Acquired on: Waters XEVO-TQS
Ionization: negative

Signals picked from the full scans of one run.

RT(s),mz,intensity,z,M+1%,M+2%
55,204.095,3.7e7,-,-,-
55,283.030,3.6e7,-,-,-
55,255.246,3.6e7,-,-,-
55,283.350,3.5e7,-,-,-
55,255.054,3.5e7,-,-,-
55,255.182,3.5e7,-,-,-
55,254.862,3.4e7,-,-,-
55,282.838,3.3e7,-,-,-
55,282.774,3.3e7,-,-,-
55,255.374,3.2e7,-,-,-
55,254.798,2.9e7,-,-,-
55,254.734,2.8e7,-,-,-
55,310.941,2.7e7,-,-,-
55,255.438,2.7e7,-,-,-
55,255.310,2.6e7,-,-,-
55,311.070,2.3e7,-,-,-
55,310.877,2.3e7,-,-,-
55,325.153,2.3e7,-,-,-
55,311.133,2.2e7,-,-,-
55,311.326,2.1e7,-,-,-
55,311.198,2.0e7,-,-,-
55,325.345,2.0e7,-,-,-
55,255.502,2.0e7,-,-,-
55,324.641,1.9e7,-,-,-
55,310.557,1.9e7,-,-,-
55,311.262,1.8e7,-,-,-
55,312.670,1.8e7,-,-,-
55,312.862,1.7e7,-,-,-
55,324.769,1.7e7,-,-,-
55,312.414,1.7e7,-,-,-
55,312.734,1.7e7,-,-,-
55,312.158,1.4e7,-,-,-
58,283.222,3.6e7,-,-,-
58,282.966,3.3e7,-,-,-
58,325.089,2.8e7,-,-,-
58,324.961,2.7e7,-,-,-
58,325.025,2.7e7,-,-,-
58,325.217,2.4e7,-,-,-
58,311.005,2.4e7,-,-,-
58,324.897,2.3e7,-,-,-
58,325.281,2.3e7,-,-,-
58,296.794,2.1e7,-,-,-
58,297.178,2.0e7,-,-,-
58,324.833,2.0e7,-,-,-
58,213.121,2.0e7,-,-,-
58,297.114,2.0e7,-,-,-
58,296.986,1.9e7,-,-,-
58,297.050,1.9e7,-,-,-
58,296.922,1.8e7,-,-,-
58,296.730,1.8e7,-,-,-
58,296.858,1.7e7,-,-,-
58,296.666,1.6e7,-,-,-
58,324.705,1.6e7,-,-,-
58,297.242,1.6e7,-,-,-
58,339.365,1.5e7,-,-,-
58,339.237,1.5e7,-,-,-
58,338.981,1.5e7,-,-,-
58,324.577,1.4e7,-,-,-
61,204.030,4.3e7,-,-,-
61,212.801,2.8e7,-,-,-
61,213.057,2.4e7,-,-,-
63,214.786,3.7e7,-,-,-
63,212.545,2.4e7,-,-,-
66,223.685,1.6e7,-,-,-
121,197.821,2.1e7,-,-,-
121,197.564,1.9e7,-,-,-
121,197.628,1.7e7,-,-,-
121,195.708,1.7e7,-,-,-
121,195.836,1.7e7,-,-,-
121,198.013,1.6e7,-,-,-
121,197.436,1.4e7,-,-,-
124,197.692,2.0e7,-,-,-
124,197.885,1.8e7,-,-,-
124,195.644,1.7e7,-,-,-
124,195.580,1.7e7,-,-,-
124,134.951,1.5e7,-,-,-
124,197.756,1.5e7,-,-,-
124,197.500,1.5e7,-,-,-
124,197.949,1.4e7,-,-,-
124,197.372,1.4e7,-,-,-
132,134.759,1.8e7,-,-,-
132,134.823,1.5e7,-,-,-
132,134.631,1.5e7,-,-,-
132,134.887,1.5e7,-,-,-
145,134.887,1.7e7,-,-,-
145,223.749,1.6e7,-,-,-
145,134.951,1.5e7,-,-,-
145,135.015,1.4e7,-,-,-
145,134.695,1.4e7,-,-,-
148,197.692,2.2e7,-,-,-
148,197.756,2.2e7,-,-,-
148,197.821,2.1e7,-,-,-
148,197.949,2.0e7,-,-,-
148,198.013,1.8e7,-,-,-
148,197.500,1.7e7,-,-,-
148,197.628,1.7e7,-,-,-
148,223.685,1.6e7,-,-,-
148,195.836,1.6e7,-,-,-
148,197.564,1.6e7,-,-,-
150,197.885,1.9e7,-,-,-
150,195.644,1.8e7,-,-,-
150,195.772,1.8e7,-,-,-
150,255.374,1.7e7,-,-,-
150,195.900,1.6e7,-,-,-
150,124.003,1.5e7,-,-,-
150,195.708,1.5e7,-,-,-
150,195.580,1.5e7,-,-,-
150,124.131,1.5e7,-,-,-
150,198.077,1.4e7,-,-,-
150,123.683,1.4e7,-,-,-
153,123.747,1.8e7,-,-,-
153,123.811,1.8e7,-,-,-
153,123.939,1.7e7,-,-,-
153,123.875,1.6e7,-,-,-
158,114.592,2.2e7,-,-,-
158,115.232,1.4e7,-,-,-
161,114.912,2.9e7,-,-,-
174,214.466,1.5e7,-,-,-
177,115.040,2.7e7,-,-,-
177,115.168,2.0e7,-,-,-
177,214.722,1.6e7,-,-,-
184,141.161,1.6e7,-,-,-
184,212.737,1.5e7,-,-,-
184,212.673,1.5e7,-,-,-
187,216.963,2.3e7,-,-,-
187,216.899,2.3e7,-,-,-
187,216.771,2.3e7,-,-,-
187,216.835,2.2e7,-,-,-
187,217.091,2.2e7,-,-,-
187,214.658,1.8e7,-,-,-
187,214.850,1.5e7,-,-,-
187,140.905,1.5e7,-,-,-
187,214.914,1.5e7,-,-,-
187,214.530,1.5e7,-,-,-
190,217.155,2.1e7,-,-,-
190,216.707,1.9e7,-,-,-
190,140.841,1.8e7,-,-,-
190,212.801,1.4e7,-,-,-
192,217.027,2.1e7,-,-,-
192,203.774,2.0e7,-,-,-
192,216.642,1.9e7,-,-,-
192,140.777,1.7e7,-,-,-
192,216.578,1.6e7,-,-,-
192,214.978,1.6e7,-,-,-
192,217.219,1.6e7,-,-,-
192,212.865,1.5e7,-,-,-
195,214.786,2.1e7,-,-,-
195,215.042,1.8e7,-,-,-
195,204.095,1.7e7,-,-,-
198,116.769,1.5e7,-,-,-
203,283.030,2.0e7,-,-,-
206,283.094,2.1e7,-,-,-
206,254.990,1.9e7,-,-,-
206,255.182,1.8e7,-,-,-
206,255.310,1.7e7,-,-,-
206,254.734,1.6e7,-,-,-
206,282.710,1.6e7,-,-,-
208,282.902,2.2e7,-,-,-
208,283.286,2.1e7,-,-,-
208,283.158,2.0e7,-,-,-
208,255.246,1.7e7,-,-,-
208,254.798,1.6e7,-,-,-
208,283.478,1.6e7,-,-,-
211,255.118,2.0e7,-,-,-
211,255.054,1.8e7,-,-,-
211,283.414,1.8e7,-,-,-
211,164.978,1.8e7,-,-,-
211,254.926,1.7e7,-,-,-
211,164.722,1.5e7,-,-,-
211,164.593,1.5e7,-,-,-
211,164.786,1.5e7,-,-,-
213,282.966,2.0e7,-,-,-
213,283.350,1.8e7,-,-,-
213,165.106,1.7e7,-,-,-
213,254.862,1.6e7,-,-,-
213,165.042,1.6e7,-,-,-
213,164.850,1.5e7,-,-,-
213,165.170,1.5e7,-,-,-
213,116.897,1.4e7,-,-,-
216,283.222,2.0e7,-,-,-
216,282.774,1.9e7,-,-,-
216,282.838,1.9e7,-,-,-
216,117.025,1.5e7,-,-,-
219,255.438,1.7e7,-,-,-
232,114.656,2.3e7,-,-,-
237,114.976,3.0e7,-,-,-
237,114.848,2.9e7,-,-,-
240,203.582,1.8e7,-,-,-
240,114.464,1.6e7,-,-,-
240,203.454,1.5e7,-,-,-
242,115.104,2.6e7,-,-,-
248,157.039,4.5e7,-,-,-
248,156.847,3.9e7,-,-,-
248,156.911,3.8e7,-,-,-
248,157.103,3.6e7,-,-,-
248,156.783,3.4e7,-,-,-
253,217.027,2.5e7,-,-,-
253,214.914,2.0e7,-,-,-
253,216.450,1.5e7,-,-,-
253,217.283,1.4e7,-,-,-
